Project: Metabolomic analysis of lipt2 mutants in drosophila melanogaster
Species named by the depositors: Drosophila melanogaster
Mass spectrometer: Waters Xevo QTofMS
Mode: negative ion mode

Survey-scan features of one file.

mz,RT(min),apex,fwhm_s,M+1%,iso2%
412.967,14.17,5.4e1,4,-,-
368.981,14.17,4.3e1,3,-,-
481.268,14.17,2.4e1,4,-,-
567.082,14.17,1.8e1,4,-,-
449.159,14.18,2.5e2,4,-,-
420.296,14.21,4.3e1,4,-,-
397.311,14.21,2.6e1,5,-,-
311.222,14.21,2.3e1,6,-,-
639.114,14.21,1.8e1,4,-,-
215.166,14.23,5.4e1,3,-,-
424.279,14.23,2.7e1,8,-,-
328.213,14.25,5.2e3,3,22,-
658.443,14.25,3.0e2,3,-,-
352.215,14.25,1.4e2,3,-,-
396.201,14.25,6.8e1,5,-,-
679.421,14.25,5.7e1,3,-,-
314.200,14.26,4.2e2,3,-,-
421.157,14.28,2.0e2,3,-,-
183.139,14.28,6.4e1,3,-,-
171.140,14.29,2.2e2,5,13,-
423.167,14.29,4.9e1,5,-,-
373.271,14.29,3.0e1,5,-,-
361.204,14.30,1.7e2,5,-,-
299.234,14.30,7.4e1,6,-,-
430.328,14.30,2.1e1,3,-,-
335.214,14.31,8.4e1,4,-,-
354.229,14.33,1.9e3,3,25,3
342.233,14.33,1.1e2,6,29,-
340.215,14.35,2.1e2,3,-,-
269.213,14.36,3.4e1,11,26,-
383.285,14.36,2.4e1,8,-,-
315.255,14.37,1.8e2,5,-,-
142.020,14.38,2.3e1,15,-,-
185.157,14.40,5.2e1,6,-,-
356.244,14.42,3.8e3,3,-,-
357.253,14.42,9.6e2,4,18,-
713.502,14.42,3.4e2,2,-,-
456.171,14.42,2.2e2,3,-,-
393.247,14.42,2.8e1,5,-,-
699.488,14.43,2.4e2,2,-,-
342.230,14.44,2.1e3,3,21,-
406.262,14.44,8.0e1,2,-,-
295.230,14.44,7.5e1,5,-,-
424.236,14.44,5.4e1,4,-,-
134.893,14.44,2.2e1,8,-,-
297.244,14.45,1.1e3,3,-,-
407.260,14.45,1.3e2,4,-,-
333.222,14.45,1.3e2,3,15,-
431.304,14.45,1.1e2,6,-,-
250.146,14.45,5.5e1,3,-,-
382.262,14.46,9.9e2,3,28,5
165.041,14.46,3.5e1,3,-,-
594.281,14.46,3.2e1,4,-,-
371.274,14.46,2.4e1,4,-,-
102.934,14.46,2.1e1,8,-,-
569.276,14.47,1.6e2,3,-,-
311.171,14.47,8.2e1,4,-,-
370.260,14.47,7.0e1,3,-,-
223.176,14.47,2.5e1,3,-,-
368.247,14.49,1.6e2,3,-,-
132.947,14.49,2.3e1,8,-,-
199.169,14.50,3.1e3,3,-,-
200.176,14.50,4.2e2,3,-,-
408.277,14.51,3.3e3,3,28,5
817.567,14.51,2.4e2,3,-,-
441.252,14.51,7.2e1,2,-,-
206.162,14.51,4.8e1,5,-,-
299.264,14.51,4.8e1,6,-,-
200.859,14.51,3.8e1,11,-,-
595.295,14.52,3.0e2,4,36,-
182.988,14.52,3.2e1,13,-,-
230.869,14.52,2.5e1,8,-,-
325.185,14.53,1.1e2,5,21,-
128.950,14.53,3.7e1,20,-,-
384.277,14.54,1.2e3,4,23,-
449.309,14.54,5.3e2,3,-,-
473.352,14.54,4.1e2,3,28,-
459.337,14.54,3.2e2,3,-,-
451.306,14.54,2.2e2,4,-,-
520.278,14.54,1.9e1,4,-,-
225.187,14.56,2.4e2,3,-,-
213.186,14.56,6.7e1,5,-,-
271.228,14.57,5.1e1,3,-,-
119.036,14.57,4.2e1,6,-,-
410.293,14.58,1.6e3,3,28,-
305.218,14.58,7.4e1,5,-,-
239.062,14.58,7.4e1,2,-,-
337.209,14.58,4.6e1,3,-,-
230.875,14.58,3.8e1,6,-,-
478.289,14.58,3.3e1,3,-,-
410.659,14.58,2.3e1,3,-,-
571.298,14.59,3.4e1,4,-,-
597.309,14.60,1.4e2,3,39,-
119.035,14.60,4.2e1,21,-,-
483.276,14.60,3.4e1,2,-,-
381.229,14.60,2.5e1,4,-,-
538.317,14.60,2.3e1,5,-,-
522.291,14.61,4.3e1,4,-,-
319.231,14.63,3.4e1,5,-,-
578.358,14.63,2.5e1,4,-,-
